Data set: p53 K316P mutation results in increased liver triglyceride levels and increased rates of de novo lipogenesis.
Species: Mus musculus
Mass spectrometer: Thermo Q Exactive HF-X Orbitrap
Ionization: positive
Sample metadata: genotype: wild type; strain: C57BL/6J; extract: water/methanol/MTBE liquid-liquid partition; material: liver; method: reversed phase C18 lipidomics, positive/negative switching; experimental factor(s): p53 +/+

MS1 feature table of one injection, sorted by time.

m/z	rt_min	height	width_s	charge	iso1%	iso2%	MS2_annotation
834.7542	14.22	8.1e7	7	1	67	19	TG 49:2, C52H96O6 [M+NH4]+
561.4876	14.22	6.8e7	7	1	41	-	C36H65O4+
865.7252	14.22	4.3e7	7	1	52	-
369.3516	14.22	3.4e7	8	1	27	-
886.7856	14.25	4.5e8	8	1	61	20	TG 53:4, C56H100O6 [M+NH4]+
907.7744	14.25	3.5e8	8	1	65	-
651.5345	14.25	2.4e8	8	1	46	25
955.7717	14.25	8.5e7	10	1	58	-
589.5191	14.25	8.2e7	8	1	44	-
924.8010	14.27	3.2e9	10	1	65	-
625.5190	14.27	3.3e8	7	1	43	-
929.7564	14.27	2.4e8	8	1	66	-
912.8013	14.27	9.3e7	8	1	74	28	TG 55:5, C58H102O6 [M+NH4]+
945.7296	14.27	4.0e7	8	1	59	25
994.8792	14.27	3.1e7	7	1	64	23
903.7410	14.29	2.7e8	7	1	61	-
976.8321	14.29	2.4e8	11	1	67	-	TG 60:8, C63H106O6 [M+NH4]+
919.7158	14.29	4.3e7	7	1	59	-
936.8004	14.29	3.8e7	11	1	73	-
968.8658	14.29	3.4e7	7	1	58	-
1002.8469	14.32	4.2e7	8	1	77	27	TG 62:9, C65H108O6 [M+NH4]+
677.5502	14.32	3.7e7	11	1	45	-
853.7250	14.34	7.1e7	5	1	54	-	C53H98O6 [M+Na]+
603.5339	14.36	9.7e8	12	1	43	9
549.4877	14.36	3.7e8	7	1	36	-	C35H65O4+
822.7543	14.36	1.2e8	8	1	54	17	TG 48:1, C51H96O6 [M+NH4]+
900.8011	14.38	4.7e9	11	1	65	22
1757.5539	14.38	5.6e7	11	1	143	88
874.7859	14.41	1.3e10	8	1	61	20
601.5190	14.41	3.2e9	8	1	43	-	C39H69O4+
575.5033	14.41	2.6e9	8	1	40	-	C37H67O4+
577.5188	14.41	2.0e9	8	1	38	9
857.7589	14.41	3.0e8	8	1	63	21
1731.5393	14.41	1.5e8	8	1	126	75
1705.5236	14.41	6.8e7	8	1	116	63
839.7503	14.41	4.6e7	8	1	52	-
848.7700	14.43	1.8e9	11	1	59	18	TG 50:2, C53H98O6 [M+NH4]+
551.5036	14.43	2.5e8	8	1	41	8	C35H67O4+
883.7743	14.43	1.7e8	12	1	67	24
627.5351	14.47	2.2e8	13	1	43	-
944.8651	14.47	4.5e7	18	1	65	-
895.7155	14.47	3.7e7	19	1	59	-
879.7414	14.49	2.7e8	19	1	62	-
976.8335	14.49	1.2e8	8	-	-	-
906.7605	14.49	1.0e8	12	-	-	-
958.8770	14.49	3.5e7	19	1	56	-
926.8177	14.52	1.6e9	14	1	64	-	C59H108NO6+
909.7897	14.52	1.5e8	12	1	63	-
653.5507	14.52	1.3e8	8	1	52	-	C43H73O4+
1647.4510	14.52	3.5e7	5	1	112	102
679.5661	14.52	3.2e7	8	1	46	21
978.8487	14.54	2.0e8	11	1	67	26	TG 60:7, C63H108O6 [M+NH4]+
563.5039	14.54	1.0e8	7	1	41	-
935.8059	14.54	6.3e7	11	1	76	-
888.8023	14.56	8.0e8	5	1	61	21
952.8333	14.56	6.7e8	9	1	69	-	C61H110NO6+
862.7867	14.56	4.1e8	7	1	63	21
914.8179	14.56	2.0e8	8	1	65	27	TG 55:4, C58H104O6 [M+NH4]+
589.5197	14.56	1.7e8	7	1	40	-	C38H69O4+
591.5354	14.56	1.1e8	5	1	40	9
836.7711	14.56	9.4e7	7	1	53	15	TG 49:1, C52H98O6 [M+NH4]+
957.7886	14.56	8.7e7	8	1	68	23
893.7577	14.56	8.3e7	7	1	68	29
615.5353	14.56	6.5e7	5	1	48	-
867.7418	14.56	4.6e7	8	1	61	20
617.5511	14.56	3.5e7	8	1	43	-
1053.9312	14.58	4.3e7	7	1	70	-
1004.8645	14.58	3.8e7	9	1	70	31
940.8320	14.58	3.1e7	9	1	69	-	TG 57:5, C60H106O6 [M+NH4]+
565.5190	14.58	3.1e7	7	1	37	-
369.3520	14.61	3.4e8	7	1	29	-	C27H45+
931.7734	14.61	1.9e8	11	1	60	-
625.5198	14.61	7.1e7	7	1	50	-	C41H70O5 [M+H-H2O]+
761.7387	14.63	2.3e8	5	1	57	16
778.7656	14.63	6.6e7	5	1	57	-	C50H96O4 [M+NH4]+
783.7206	14.63	4.5e7	5	-	-	-
735.7225	14.65	3.6e7	5	1	65	-
603.5349	14.67	2.7e9	9	1	44	14
876.8019	14.70	7.4e9	9	1	62	20	TG 52:2, C55H102O6 [M+NH4]+
902.8173	14.70	3.4e9	12	1	65	22	TG 54:3, C57H104O6 [M+NH4]+
577.5192	14.70	3.2e9	9	1	41	9	C37H69O4+
629.5505	14.70	2.9e8	12	1	45	-
1735.5708	14.70	1.2e8	8	1	118	72
859.7749	14.70	8.8e7	8	1	56	23	C55H102O6 [M+H]+
1761.5870	14.70	7.0e7	9	1	120	79
885.7903	14.70	6.5e7	10	1	66	24	C57H104O6 [M+H]+
850.7860	14.72	1.4e9	7	1	58	18
1709.5575	14.72	5.1e7	8	1	115	83
551.5036	14.74	3.3e8	8	1	39	8	C35H67O4+
824.7703	14.74	1.1e8	6	1	60	17
928.8322	14.77	1.0e9	14	1	66	-	TG 56:4, C59H106O6 [M+NH4]+
881.7569	14.77	2.9e8	14	1	60	-	C55H102O6 [M+Na]+
631.5661	14.77	1.5e8	14	1	44	-
580.5379	14.77	7.6e7	6	1	22	-
855.7420	14.77	6.3e7	13	1	64	-
911.8045	14.77	5.8e7	14	1	63	22
897.7307	14.77	4.7e7	17	1	52	27
946.8791	14.77	4.0e7	15	1	71	-
907.7724	14.79	1.9e8	10	1	61	-
933.7881	14.79	1.1e8	9	1	58	-
978.8488	14.79	8.4e7	6	1	72	-	TG 60:7, C63H108O6 [M+NH4]+
599.5039	14.79	6.4e7	13	-	-	-
627.5350	14.79	6.0e7	15	1	42	-
960.8944	14.79	3.2e7	18	1	70	-
940.8325	14.79	3.0e7	6	-	-	-	TG 57:5, C60H106O6 [M+NH4]+
954.8486	14.82	3.4e8	14	1	66	-	TG 58:5, C61H108O6 [M+NH4]+
959.8043	14.82	4.8e7	11	1	56	-	C61H108NaO6+
937.8222	14.82	3.2e7	9	1	79	-
942.8489	14.84	5.6e7	10	1	64	-
898.7859	14.84	4.7e7	47	-	-	-	TG 54:5, C57H100O6 [M+NH4]+
1006.8796	14.84	4.1e7	12	1	62	-	C65H116NO6+
655.5664	14.84	3.3e7	13	1	50	-	C43H75O4+
890.8178	14.87	3.7e8	8	1	64	20	TG 53:2, C56H104O6 [M+NH4]+
916.8332	14.87	2.2e8	9	1	63	24	TG 55:3, C58H106O6 [M+NH4]+
591.5353	14.87	1.4e8	6	1	39	12	C38H71O4+
864.8024	14.87	1.4e8	7	1	58	19	TG 51:1, C54H102O6 [M+NH4]+
617.5508	14.87	7.5e7	9	1	45	-	C40H73O4+
895.7723	14.87	5.3e7	8	1	89	42
873.7739	14.87	4.0e7	50	-	-	-
565.5201	14.87	3.5e7	7	1	42	6	C36H69O4+
921.7870	14.87	3.4e7	8	1	92	37
563.5404	14.87	3.3e7	11	1	42	-
619.5663	14.87	3.0e7	8	1	34	8
980.8643	14.89	1.3e8	13	1	65	-	TG 60:6, C63H110O6 [M+NH4]+
653.5511	14.89	3.2e7	9	1	47	-
1081.9629	14.89	2.9e7	7	1	65	27
879.7425	14.91	3.6e7	26	1	61	-
870.8646	14.91	3.3e7	5	1	59	-	C58H111NO3 [M+H]+
899.7894	14.91	3.1e7	15	-	-	-
673.5898	14.95	7.6e7	6	1	52	-
631.5665	14.97	6.6e8	9	1	46	-
956.8644	14.97	5.2e8	10	1	65	25	TG 58:4, C61H110O6 [M+NH4]+
369.3519	14.97	3.6e8	5	1	31	4	C27H45+
935.8043	14.97	2.3e8	11	1	60	22
763.7543	14.97	7.7e7	8	1	54	17
961.8200	14.97	7.2e7	11	1	72	28
659.5974	14.97	6.6e7	10	1	50	-
1319.2368	14.97	4.6e7	5	1	107	50
909.7885	14.99	3.6e8	10	1	64	21
657.5821	14.99	1.4e8	7	1	49	-
904.8335	15.02	2.8e9	9	1	63	21	TG 54:2, C57H106O6 [M+NH4]+
930.8491	15.02	1.6e9	10	1	67	24
605.5506	15.02	1.1e9	7	1	42	14	C39H73O4+
982.8798	15.02	7.6e7	21	1	72	-	TG 60:5, C63H112O6 [M+NH4]+
925.7624	15.02	4.8e7	10	1	61	24	C57H106KO6+
974.9115	15.02	3.7e7	10	1	73	24
913.8232	15.02	3.0e7	10	1	68	-
988.9277	15.02	2.8e7	10	1	85	28
878.8176	15.04	1.4e9	8	1	61	19	TG 52:1, C55H104O6 [M+NH4]+
579.5350	15.04	3.5e8	6	1	42	9
633.5805	15.04	2.0e8	9	1	47	10
883.7728	15.04	1.7e8	8	1	59	19	C55H104O6 [M+Na]+
951.7781	15.04	3.4e7	13	-	-	-
852.8018	15.06	2.0e8	6	1	58	19
857.7578	15.06	2.9e7	6	1	54	-
944.8644	15.15	5.9e7	9	1	65	-	C60H114NO6+
563.5402	15.17	1.5e8	7	1	42	-
918.8488	15.17	1.0e8	8	1	66	23	TG 55:2, C58H108O6 [M+NH4]+
589.5559	15.17	7.1e7	8	1	41	-
862.8234	15.17	3.9e7	8	1	63	20	C55H104O5 [M+NH4]+
619.5666	15.17	2.9e7	8	1	45	25	C40H75O4+
892.8329	15.19	6.9e7	7	1	64	20	TG 53:1, C56H106O6 [M+NH4]+
836.8073	15.19	3.9e7	7	1	59	17	C53H102O5 [M+NH4]+
1008.8954	15.19	3.1e7	16	1	73	-
841.7623	15.19	2.8e7	7	1	58	21
537.5244	15.21	4.6e7	7	1	39	8
565.5545	15.21	3.5e7	8	1	43	10
984.8960	15.28	1.7e8	11	1	66	27	TG 60:4, C63H114O6 [M+NH4]+
659.5979	15.28	1.6e8	9	1	48	-	C43H79O4+
685.6136	15.28	3.0e7	7	1	49	-
958.8806	15.31	4.1e8	11	1	68	25	TG 58:3, C61H112O6 [M+NH4]+
242.2844	15.31	4.0e7	184	-	-	-
932.8652	15.33	8.1e8	8	1	66	23	TG 56:2, C59H110O6 [M+NH4]+
633.5823	15.33	3.2e8	6	1	47	14	C41H77O4+
937.8203	15.33	9.9e7	9	1	66	23
963.8362	15.33	4.9e7	9	1	63	25	C61H112NaO6+
906.8494	15.35	7.0e8	6	1	64	21	TG 54:1, C57H108O6 [M+NH4]+
911.8046	15.35	8.6e7	6	1	64	22
661.6121	15.35	4.9e7	9	1	45	13
607.5665	15.37	1.4e8	6	1	44	9
880.8332	15.37	1.0e8	7	1	61	20
591.5718	15.53	5.8e7	7	1	44	-
565.5561	15.55	6.7e7	7	1	41	8
960.8964	15.66	1.6e8	11	1	66	23	TG 58:2, C61H114O6 [M+NH4]+
986.9119	15.66	1.2e8	11	1	71	26	TG 60:3, C63H116O6 [M+NH4]+
661.6134	15.66	5.6e7	8	1	46	25
934.8805	15.69	1.2e8	7	1	65	23
908.8651	15.71	3.0e7	7	1	62	19
593.5877	15.90	2.9e7	8	1	42	9
988.9282	15.99	5.3e7	10	1	69	28	C63H122NO6+
962.9122	16.04	4.1e7	7	1	70	24	TG 58:1, C61H116O6 [M+NH4]+
1195.1262	16.08	1.2e8	7	1	94	43
1049.9276	16.23	4.5e7	7	1	79	30
1066.9540	16.23	4.1e7	7	1	77	30
1263.1891	16.51	4.0e8	7	1	100	50
1246.1620	16.51	4.5e7	7	1	99	50
1066.9536	16.68	3.2e7	10	1	80	32
1331.2516	17.01	3.5e8	8	1	105	57
1066.9531	17.01	7.0e7	7	1	78	32
1314.2243	17.01	3.3e7	8	1	99	53
